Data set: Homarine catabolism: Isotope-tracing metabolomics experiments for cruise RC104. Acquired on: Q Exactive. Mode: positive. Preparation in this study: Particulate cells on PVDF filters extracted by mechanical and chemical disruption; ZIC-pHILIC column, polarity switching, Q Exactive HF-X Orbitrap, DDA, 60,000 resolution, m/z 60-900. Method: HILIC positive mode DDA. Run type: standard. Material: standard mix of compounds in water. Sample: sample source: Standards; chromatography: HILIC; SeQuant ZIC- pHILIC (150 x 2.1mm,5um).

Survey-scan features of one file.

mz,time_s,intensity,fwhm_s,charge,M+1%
289.0142,409,1.7e4,19,-,-
82.5377,409,8.4e3,19,-,-
206.0273,411,4.0e4,38,-,-
324.1649,411,3.1e4,32,-,-
329.1203,411,2.0e4,31,-,-
117.0548,411,1.9e4,21,-,-
208.0648,411,1.7e4,16,-,-
172.0967,411,1.3e4,63,-,-
137.0457,411,1.1e4,33,-,-
206.1022,411,8.6e3,31,-,-
343.0996,411,8.6e3,32,-,-
203.0913,411,7.6e3,31,-,-
111.0555,412,1.3e4,210,-,-
217.0887,412,1.0e4,69,-,-
222.0048,412,8.5e3,33,-,-
147.0803,412,7.6e3,56,-,-
211.1077,414,4.1e4,6,-,-
298.0966,414,2.2e4,6,-,-
169.0971,414,2.1e4,7,-,-
209.0517,414,1.0e4,53,-,-
118.1228,414,1.0e4,40,-,-
109.0763,414,8.9e3,39,-,-
180.1018,414,8.6e3,16,-,-
198.1124,414,8.0e3,73,-,-
167.1542,414,7.9e3,20,-,-
184.0454,415,1.0e4,60,-,-
229.1908,415,9.4e3,70,-,-
207.0875,415,8.3e3,13,-,-
144.9273,417,8.0e3,35,-,-
128.9535,418,2.4e4,31,-,-
204.9933,418,1.0e4,16,-,-
95.0491,418,9.5e3,20,-,-
86.0799,422,9.6e3,35,-,-
361.0311,425,1.5e4,14,-,-
179.0636,425,8.6e3,27,-,-
84.0579,426,3.9e4,26,-,-
196.0038,428,1.9e4,12,-,-
237.0302,428,1.1e4,15,-,-
241.0615,428,1.0e4,16,-,-
391.0000,428,1.0e4,11,-,-
412.9820,429,1.7e4,17,-,-
139.0501,429,1.3e4,57,-,-
278.0442,429,1.3e4,18,-,-
95.0494,429,1.0e4,14,-,-
135.1015,429,9.1e3,39,-,-
144.1337,429,8.7e3,15,-,-
319.0707,431,2.6e4,17,-,-
259.0122,431,2.2e4,10,-,-
144.5498,431,1.2e4,13,-,-
429.0734,431,1.1e4,15,-,-
355.3681,431,1.0e4,14,-,-
158.9860,431,9.9e3,36,-,-
414.0763,431,9.9e3,7,-,-
198.0218,431,9.4e3,7,-,-
436.0582,431,8.1e3,7,-,-
245.0952,431,7.9e3,77,-,-
325.1134,432,2.6e4,25,-,-
143.6557,432,1.3e4,16,-,-
300.0868,432,1.2e4,12,-,-
277.0102,432,1.1e4,15,-,-
367.3320,432,8.0e3,7,-,-
145.0989,433,3.3e4,18,-,-
106.0528,433,2.3e4,17,-,-
233.9596,433,1.8e4,17,-,-
84.0813,433,1.7e4,24,-,-
213.0943,433,1.5e4,35,-,-
60.0580,433,1.5e4,11,-,-
108.0577,433,1.3e4,16,-,-
318.1118,433,1.2e4,24,-,-
584.0985,433,1.1e4,6,-,-
395.1516,433,1.0e4,12,-,-
167.0677,433,9.7e3,24,-,-
288.1301,433,8.3e3,9,-,-
187.0629,435,3.2e4,24,-,-
127.0554,435,1.8e4,18,-,-
197.1284,435,1.5e4,8,-,-
345.1449,435,1.2e4,10,-,-
358.1402,435,1.0e4,10,-,-
127.0457,436,3.9e4,9,-,-
127.0984,436,3.1e4,11,-,-
183.4200,436,2.4e4,21,-,-
186.0703,436,1.9e4,21,-,-
420.2714,436,1.6e4,30,-,-
127.1741,436,1.3e4,6,-,-
401.0420,437,2.3e4,21,-,-
127.0497,437,1.8e4,12,-,-
91.0421,437,1.4e4,17,-,-
184.1092,437,1.1e4,21,-,-
83.2569,437,8.4e3,36,-,-
208.0414,438,2.4e4,21,-,-
329.2795,438,1.7e4,66,-,-
110.0464,438,1.4e4,19,-,-
233.9146,438,8.2e3,31,-,-
212.0740,438,7.9e3,18,-,-
365.2041,439,3.6e4,17,-,-
405.0758,439,2.9e4,11,-,-
181.0528,439,2.7e4,11,-,-
94.5440,439,1.7e4,12,-,-
68.0250,439,1.3e4,7,-,-
246.0380,439,1.2e4,24,-,-
216.0964,439,1.1e4,10,-,-
464.4070,439,9.9e3,7,-,-
99.0921,439,9.7e3,11,-,-
357.0698,439,9.6e3,10,-,-
168.0688,439,7.9e3,63,-,-
265.0700,440,3.4e4,20,-,-
412.1778,440,2.6e4,15,-,-
224.0172,440,1.5e4,12,-,-
270.0820,440,1.2e4,30,-,-
88.1126,440,1.0e4,35,-,-
142.1226,440,1.0e4,48,-,-
190.0498,440,9.5e3,48,-,-
168.0991,442,3.1e4,17,-,-
272.1636,442,2.5e4,29,-,-
417.1331,442,2.3e4,24,-,-
184.7108,442,2.0e4,25,-,-
127.0942,442,1.8e4,15,-,-
99.0557,442,1.7e4,118,-,-
127.0909,442,1.5e4,11,-,-
230.1201,442,1.3e4,21,-,-
572.1584,442,1.2e4,10,-,-
297.0926,442,9.9e3,8,-,-
126.9970,443,3.1e4,12,-,-
320.1497,443,3.1e4,22,-,-
272.0977,443,1.8e4,17,-,-
184.1951,443,1.6e4,12,-,-
127.0531,443,1.4e4,15,-,-
192.1746,443,1.2e4,10,-,-
95.0481,443,1.0e4,16,-,-
116.1265,443,9.4e3,9,-,-
210.0778,444,2.7e4,16,-,-
184.0280,444,2.2e4,19,-,-
60.0579,444,1.8e4,17,-,-
126.9391,444,1.8e4,18,-,-
174.0138,444,1.0e4,14,-,-
150.0384,444,1.0e4,11,-,-
313.1755,444,9.1e3,8,-,-
126.9979,446,2.4e4,8,-,-
337.1682,446,1.9e4,22,-,-
151.0572,447,2.2e4,6,-,-
225.0544,447,2.1e4,18,-,-
275.0986,447,1.8e4,15,-,-
243.1201,447,1.4e4,19,-,-
215.0889,447,1.4e4,18,-,-
244.1176,447,1.1e4,9,-,-
191.1105,448,2.5e4,62,-,-
74.0607,448,1.6e4,54,-,-
115.0602,448,1.4e4,10,-,-
291.0229,448,1.3e4,6,-,-
98.9845,448,1.1e4,14,-,-
65.0267,448,1.0e4,19,-,-
87.0268,449,3.8e4,14,-,-
207.0491,449,3.4e4,28,-,-
217.0886,449,1.9e4,7,-,-
231.0712,449,1.4e4,14,-,-
355.0835,449,7.8e3,12,-,-
102.0375,450,3.0e4,21,-,-
75.0559,450,2.4e4,18,-,-
380.1911,450,2.3e4,20,-,-
194.0221,452,3.7e4,15,-,-
128.0789,452,2.5e4,8,-,-
224.0173,452,2.1e4,15,-,-
200.9883,452,1.9e4,13,-,-
61.0114,452,1.7e4,19,-,-
276.0748,452,1.5e4,9,-,-
116.0708,452,1.2e4,14,-,-
355.3677,452,1.1e4,7,-,-
163.9811,453,3.5e4,9,-,-
313.0889,453,2.2e4,15,-,-
146.0269,453,2.1e4,14,-,-
223.0229,453,1.6e4,19,-,-
151.0576,454,4.0e4,9,-,-
166.0532,454,2.7e4,13,-,-
149.0460,454,1.8e4,14,-,-
244.2632,454,1.3e4,14,-,-
135.1015,454,1.1e4,10,-,-
72.0450,454,1.1e4,11,-,-
240.1705,454,1.0e4,30,-,-
178.9596,455,3.6e4,12,-,-
173.1285,455,2.8e4,18,-,-
66.0345,455,2.6e4,10,-,-
68.0501,455,1.2e4,11,-,-
145.0971,455,1.2e4,33,-,-
60.0580,457,2.8e4,10,-,-
80.0500,457,2.6e4,28,-,-
260.1505,457,2.2e4,22,-,-
91.0421,457,2.0e4,14,-,-
133.0988,457,1.5e4,12,-,-
187.1441,457,1.5e4,38,-,-
192.0241,458,3.1e4,27,-,-
103.0869,458,2.8e4,27,-,-
89.0714,458,2.0e4,15,-,-
95.0494,458,1.6e4,27,-,-
118.0323,458,1.6e4,25,-,-
69.0705,460,4.1e4,15,-,-
277.1505,460,3.1e4,16,-,-
100.0396,460,2.8e4,11,-,-
134.0070,460,2.0e4,25,-,-
166.0498,460,1.9e4,16,-,-
63.0641,460,1.7e4,24,-,-
